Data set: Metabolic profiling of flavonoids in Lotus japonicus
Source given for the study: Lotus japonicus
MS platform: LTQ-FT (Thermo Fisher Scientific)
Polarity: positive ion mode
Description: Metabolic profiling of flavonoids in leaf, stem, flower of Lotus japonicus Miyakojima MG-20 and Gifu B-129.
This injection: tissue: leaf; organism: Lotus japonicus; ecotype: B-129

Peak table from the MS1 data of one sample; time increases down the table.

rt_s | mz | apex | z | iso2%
1205 | 436.1766 | 3.7e4 | - | -
1210 | 295.2684 | 5.5e4 | 1 | -
1212 | 252.2179 | 7.5e4 | - | -
1212 | 267.2370 | 2.5e4 | - | -
1216 | 295.2684 | 5.7e4 | - | -
1218 | 272.1924 | 4.6e4 | - | -
1227 | 295.2683 | 5.4e4 | - | -
1229 | 272.1924 | 4.5e4 | - | -
1229 | 250.2103 | 4.1e4 | - | -
1229 | 376.0337 | 2.1e4 | - | -
1230 | 295.2684 | 5.6e4 | 1 | -
1230 | 470.3591 | 2.7e4 | - | -
1231 | 252.2179 | 7.5e4 | - | -
1231 | 378.0308 | 2.2e4 | - | -
1237 | 295.2684 | 5.9e4 | - | -
1237 | 272.1924 | 4.6e4 | 1 | -
1240 | 252.2179 | 8.0e4 | - | -
1240 | 260.1139 | 3.7e4 | - | -
1242 | 295.2684 | 6.0e4 | - | -
1242 | 272.1924 | 4.8e4 | - | -
1246 | 250.2103 | 3.9e4 | - | -
1248 | 436.1767 | 7.3e4 | - | -
1250 | 260.1138 | 2.2e4 | - | -
1253 | 469.3557 | 8.4e4 | - | -
1253 | 295.2684 | 6.1e4 | - | -
1253 | 272.1924 | 5.0e4 | - | -
1253 | 250.2103 | 3.8e4 | - | -
1253 | 376.0337 | 2.1e4 | - | -
1255 | 267.2370 | 2.4e4 | - | -
1258 | 252.2179 | 8.5e4 | - | -
1258 | 250.2103 | 3.6e4 | - | -
1259 | 294.2609 | 2.0e4 | - | -
1264 | 442.1991 | 2.1e4 | 1 | -
1265 | 250.2104 | 3.9e4 | 1 | -
1267 | 295.2684 | 6.1e4 | - | -
1269 | 250.2103 | 4.0e4 | - | -
1274 | 284.2078 | 2.2e4 | - | -
1278 | 505.3634 | 2.9e4 | 1 | -
1279 | 284.2078 | 8.3e4 | - | -
1279 | 256.1764 | 2.1e4 | - | -
1280 | 261.1319 | 8.0e4 | - | -
1283 | 256.1764 | 7.7e4 | - | -
1285 | 436.1766 | 6.8e4 | 1 | -
1286 | 285.2112 | 4.4e4 | - | -
1287 | 252.2179 | 5.8e4 | - | -
1288 | 284.2039 | 2.8e4 | - | -
1294 | 277.1058 | 2.7e4 | - | -
1297 | 267.2369 | 2.1e4 | - | -
1297 | 540.6146 | 2.3e4 | - | -
1298 | 295.2683 | 4.5e4 | - | -
1299 | 272.1924 | 3.9e4 | - | -
1303 | 285.2112 | 5.5e4 | - | -
1303 | 284.2040 | 2.6e4 | - | -
1308 | 295.2683 | 5.0e4 | 1 | -
1311 | 252.2179 | 6.7e4 | - | -
1311 | 256.1077 | 2.3e4 | - | -
1312 | 295.2684 | 4.8e4 | 1 | -
1312 | 816.9890 | 2.6e4 | - | -
1312 | 259.1162 | 2.2e4 | - | -
1312 | 374.1711 | 2.2e4 | 2 | -
1313 | 250.2103 | 3.7e4 | - | -
1313 | 814.9917 | 2.2e4 | 1 | -
1314 | 252.2179 | 6.5e4 | - | -
1315 | 267.2369 | 2.4e4 | - | -
1318 | 250.2103 | 4.0e4 | - | -
1320 | 295.2683 | 5.1e4 | - | -
1321 | 285.2111 | 2.3e4 | - | -
1327 | 252.2179 | 6.7e4 | - | -
1328 | 261.1318 | 9.6e4 | 1 | -
1332 | 250.2103 | 3.6e4 | 1 | -
1334 | 272.1924 | 4.7e4 | - | -
1342 | 470.3590 | 2.0e4 | 1 | -
1344 | 295.2684 | 5.6e4 | 1 | -
1350 | 252.2179 | 7.3e4 | 1 | -
1351 | 464.2194 | 4.6e4 | 1 | -
1351 | 256.1765 | 3.6e4 | - | -
1352 | 252.2180 | 7.1e4 | 1 | -
1352 | 469.3556 | 6.8e4 | - | -
1352 | 295.2685 | 5.9e4 | - | -
1352 | 279.1558 | 4.4e4 | - | -
1352 | 376.0338 | 2.2e4 | - | -
1352 | 378.0306 | 2.1e4 | - | -
1353 | 1125.6920 | 3.4e4 | 1 | -
1353 | 313.5999 | 2.5e4 | - | -
1353 | 812.9962 | 2.3e4 | - | -
1353 | 609.2701 | 2.0e4 | - | -
1353 | 818.9878 | 2.0e4 | - | -
1354 | 281.1032 | 5.6e4 | 2 | -
1354 | 412.1666 | 4.6e4 | - | -
1354 | 814.9935 | 4.3e4 | 1 | 97
1354 | 411.0761 | 3.1e4 | - | -
1354 | 478.9886 | 2.4e4 | - | -
1355 | 354.1776 | 3.6e4 | - | -
1355 | 359.1330 | 3.5e4 | - | -
1355 | 545.2219 | 3.1e4 | - | -
1355 | 424.1498 | 2.4e4 | - | -
1356 | 480.9860 | 3.0e4 | - | -
1356 | 598.2747 | 2.5e4 | - | -
1356 | 620.2571 | 2.4e4 | - | -
1356 | 420.1526 | 2.1e4 | - | -
